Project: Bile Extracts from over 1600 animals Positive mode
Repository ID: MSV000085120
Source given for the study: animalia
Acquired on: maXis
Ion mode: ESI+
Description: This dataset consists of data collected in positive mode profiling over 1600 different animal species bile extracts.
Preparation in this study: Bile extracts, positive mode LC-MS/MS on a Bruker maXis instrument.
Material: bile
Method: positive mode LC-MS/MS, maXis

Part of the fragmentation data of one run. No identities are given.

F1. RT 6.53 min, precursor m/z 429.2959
intense, over 30%: 429.295. faint, up to 5%: 95.089 147.114 160.117 166.059 184.072 255.202 371.284 414.231 427.375.

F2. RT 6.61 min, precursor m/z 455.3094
intense, over 30%: 455.312. moderate, 5 to 30%: 452.376. faint, up to 5%: 130.077 153.122 205.165 297.243 319.216 407.255 437.198 453.364.

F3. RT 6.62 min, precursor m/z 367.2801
intense, over 30%: 367.277. moderate, 5 to 30%: 95.084 105.071 107.085 133.100 147.118 245.218 309.280 321.254 365.266.

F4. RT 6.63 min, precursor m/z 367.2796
intense, over 30%: 365.261 367.277. moderate, 5 to 30%: 95.082 133.100 163.079 185.135 215.187 245.228 309.275 365.183.

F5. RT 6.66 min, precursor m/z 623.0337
intense, over 30%: 393.971 477.990 540.005 558.021 623.029. moderate, 5 to 30%: 331.957 413.977 415.974 455.988 475.998.

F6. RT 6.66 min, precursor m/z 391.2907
intense, over 30%: 391.290. moderate, 5 to 30%: 107.087 121.157 135.081 147.110 170.099 193.184 212.160 371.270. faint, up to 5%: 230.145.

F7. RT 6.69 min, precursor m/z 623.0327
intense, over 30%: 540.003 623.034. moderate, 5 to 30%: 351.958 393.969 413.976 415.967 455.985 475.993 477.989 558.014.

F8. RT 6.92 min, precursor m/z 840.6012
intense, over 30%: 355.260 412.282 414.297 415.302. moderate, 5 to 30%: 337.249 339.267 356.259 357.275 413.286 430.293.

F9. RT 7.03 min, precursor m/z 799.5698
intense, over 30%: 184.070 355.261 356.266. moderate, 5 to 30%: 185.074 247.184 337.235 355.141 373.282 619.475 743.461.

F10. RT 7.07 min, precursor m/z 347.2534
intense, over 30%: 347.255. moderate, 5 to 30%: 95.082. faint, up to 5%: 158.000 228.174 304.233 307.134.

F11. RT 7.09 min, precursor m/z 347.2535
intense, over 30%: 347.251. moderate, 5 to 30%: 112.039 172.921 178.972 252.202 309.071 309.153 323.083 325.155 327.157.

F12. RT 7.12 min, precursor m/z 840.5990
intense, over 30%: 414.298. moderate, 5 to 30%: 339.267 355.261 356.263 373.273 415.303 416.307 768.553. faint, up to 5%: 321.258 786.567.
